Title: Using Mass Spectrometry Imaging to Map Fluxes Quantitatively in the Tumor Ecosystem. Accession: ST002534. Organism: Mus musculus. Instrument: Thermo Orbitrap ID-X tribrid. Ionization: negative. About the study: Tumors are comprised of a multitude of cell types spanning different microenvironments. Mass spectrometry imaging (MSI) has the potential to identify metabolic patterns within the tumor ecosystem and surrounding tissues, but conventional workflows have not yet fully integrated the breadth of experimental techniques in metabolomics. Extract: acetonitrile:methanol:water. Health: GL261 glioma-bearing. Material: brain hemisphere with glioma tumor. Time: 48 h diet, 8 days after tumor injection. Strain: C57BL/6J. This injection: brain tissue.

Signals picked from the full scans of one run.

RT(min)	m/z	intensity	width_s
4.90	161.057	2.9e3	12
4.93	169.028	3.1e4	10
4.93	91.031	2.0e4	17
4.93	77.970	9.7e3	23
4.93	336.898	9.5e3	61
4.93	139.984	8.6e3	8
4.93	187.019	7.4e3	10
4.93	335.049	6.1e3	8
4.93	129.018	5.8e3	12
4.93	157.123	5.7e3	8
4.93	117.075	5.5e3	8
4.93	151.061	3.2e3	10
4.93	359.048	3.2e3	12
4.93	336.053	3.1e3	8
4.93	123.901	2.9e3	19
4.93	153.068	2.8e3	11
4.93	338.060	2.7e3	8
4.93	128.072	2.6e3	10
4.93	149.045	2.5e3	12
4.93	154.071	2.4e3	11
4.93	124.015	2.3e3	8
4.93	234.923	2.1e3	40
4.93	230.017	1.9e3	12
4.96	123.902	2.7e4	21
4.96	156.078	1.5e4	10
4.96	87.009	1.4e4	53
4.96	116.070	1.2e4	13
4.96	194.940	1.1e4	21
4.96	174.017	1.1e4	12
4.96	125.900	1.1e4	66
4.96	114.055	8.1e3	11
4.96	173.957	7.4e3	12
4.96	174.957	6.7e3	36
4.96	134.036	6.3e3	10
4.96	100.986	5.5e3	32
4.96	130.087	4.8e3	12
4.96	102.056	4.8e3	38
4.96	127.897	4.5e3	29
4.96	167.017	3.4e3	12
4.96	90.019	2.7e3	21
4.96	233.924	2.7e3	38
4.96	173.082	2.5e3	23
4.96	396.866	2.1e3	29
4.96	166.957	1.8e3	51
4.99	95.980	3.5e4	19
4.99	235.954	2.4e4	38
4.99	126.905	2.4e4	72
4.99	232.925	1.7e4	46
4.99	111.009	9.0e3	47
4.99	292.892	7.2e3	38
4.99	155.947	7.1e3	19
4.99	156.944	5.6e3	10
4.99	310.902	5.5e3	44
4.99	156.946	4.6e3	13
4.99	176.929	4.2e3	31
4.99	414.876	4.2e3	44
4.99	173.494	4.1e3	21
4.99	313.931	3.5e3	38
4.99	396.865	3.2e3	46
4.99	215.050	3.1e3	30
4.99	364.985	3.0e3	42
4.99	119.072	2.6e3	6
4.99	236.953	2.5e3	32
4.99	370.868	2.2e3	10
4.99	234.932	2.1e3	31
4.99	236.929	2.0e3	11
4.99	234.924	1.8e3	19
4.99	145.051	1.8e3	32
5.03	175.025	1.1e4	11
5.03	130.931	7.8e3	21
5.03	784.148	7.6e3	10
5.03	254.012	5.9e3	28
5.03	118.069	4.7e3	8
5.03	474.844	3.6e3	32
5.03	141.980	3.2e3	11
5.03	117.066	3.2e3	8
5.03	144.975	3.1e3	47
5.03	391.572	2.9e3	13
5.03	401.058	2.9e3	34
5.03	382.996	2.5e3	29
5.03	255.229	2.4e3	21
5.06	784.154	5.3e3	11
5.06	140.987	2.3e3	13
5.09	78.959	3.3e4	36
5.09	96.977	2.1e4	23
5.09	245.039	7.9e3	8
5.09	119.073	6.4e3	8
5.09	95.979	4.8e3	19
5.09	78.958	4.7e3	10
5.09	134.973	2.3e3	53
5.09	209.027	1.8e3	30
5.12	240.052	8.9e3	11
5.12	191.067	4.5e3	13
5.12	96.976	4.1e3	55
5.12	244.065	3.7e3	10
5.12	242.058	3.7e3	10
5.12	142.051	1.9e3	88
5.12	196.867	1.8e3	27
5.15	123.902	2.5e4	15
5.15	174.017	1.8e4	11
5.15	243.062	5.2e3	10
5.15	131.046	4.6e3	11
5.15	251.057	3.6e3	9
5.15	87.004	3.5e3	37
5.15	273.046	3.3e3	10
5.15	87.045	2.1e3	23
5.15	80.965	2.1e3	17
5.15	425.029	2.0e3	11
5.18	78.967	5.5e3	29
5.18	96.970	5.5e3	21
5.18	78.958	5.2e3	9
5.18	285.095	5.1e3	11
5.18	290.111	5.1e3	9
5.18	96.985	4.2e3	9
5.18	199.064	3.1e3	11
5.18	201.068	2.6e3	11
5.18	291.115	2.1e3	11
5.18	159.030	2.1e3	13
5.18	97.041	1.9e3	42
5.22	201.071	3.5e4	13
5.22	287.101	3.0e4	11
5.22	195.051	1.8e4	13
5.22	202.011	7.5e3	11
5.22	286.098	6.3e3	11
5.22	116.934	4.9e3	25
5.22	107.934	4.7e3	31
5.22	200.068	4.7e3	15
5.22	199.001	2.0e3	9
5.22	304.066	1.9e3	9
5.25	198.061	3.8e3	15
5.28	181.045	8.9e3	8
5.28	134.036	5.7e3	30
5.28	168.078	4.7e3	11
5.28	83.014	2.9e3	8
5.28	294.179	1.8e3	59
5.31	95.980	3.1e4	29
5.31	123.902	3.0e4	7
5.31	209.030	2.8e4	61
5.31	96.977	2.1e4	17
5.31	77.970	9.6e3	35
5.31	130.931	8.3e3	7
5.31	197.040	7.0e3	83
5.31	92.022	6.1e3	26
5.31	171.030	5.7e3	9
5.31	270.813	5.3e3	152
5.31	73.029	5.2e3	9
5.31	121.041	4.5e3	73
5.31	127.897	4.4e3	23
5.31	130.087	4.3e3	23
5.31	117.019	3.8e3	48
5.31	99.020	3.7e3	9
5.31	146.082	3.2e3	9
5.31	168.050	3.1e3	17
5.31	248.072	2.6e3	13
5.31	194.030	2.2e3	38
5.31	143.108	2.2e3	19
5.31	334.063	1.9e3	9
5.31	211.084	1.9e3	11
5.31	185.076	1.8e3	11
5.34	87.009	1.7e4	11
5.34	91.031	1.6e4	24
5.34	165.040	1.2e4	9
5.34	222.095	9.0e3	7
5.34	170.057	7.1e3	7
5.34	107.934	7.0e3	7
5.34	354.032	6.1e3	9
5.34	185.007	4.9e3	13
5.34	116.072	4.7e3	43
5.34	156.946	4.7e3	19
5.34	75.009	4.6e3	39
5.34	130.023	4.3e3	25
5.34	187.109	4.1e3	9
5.34	189.115	3.8e3	9
5.34	93.035	3.5e3	9
5.34	141.017	3.2e3	11
5.34	363.153	2.0e3	7
5.37	202.049	2.1e4	11
5.37	341.172	2.1e4	7
5.37	206.103	1.8e4	11
5.37	157.037	9.0e3	7
5.37	262.130	8.4e3	9
5.37	119.050	4.8e3	7
5.37	163.040	4.4e3	13
5.37	146.046	2.8e3	21
5.37	116.035	2.5e3	19
5.37	225.038	2.0e3	7
5.37	178.108	2.0e3	9
5.40	92.034	1.6e4	17
5.40	101.023	1.4e4	9
5.40	222.095	1.4e4	6
5.40	146.082	7.5e3	9
5.40	220.119	7.3e3	13
5.40	160.098	5.5e3	13
5.40	121.029	3.6e3	13
5.40	469.205	2.6e3	7
5.40	352.119	2.5e3	18
5.40	522.247	2.1e3	7
5.43	180.037	6.9e3	6
5.43	132.868	6.7e3	15
5.43	290.088	4.9e3	11
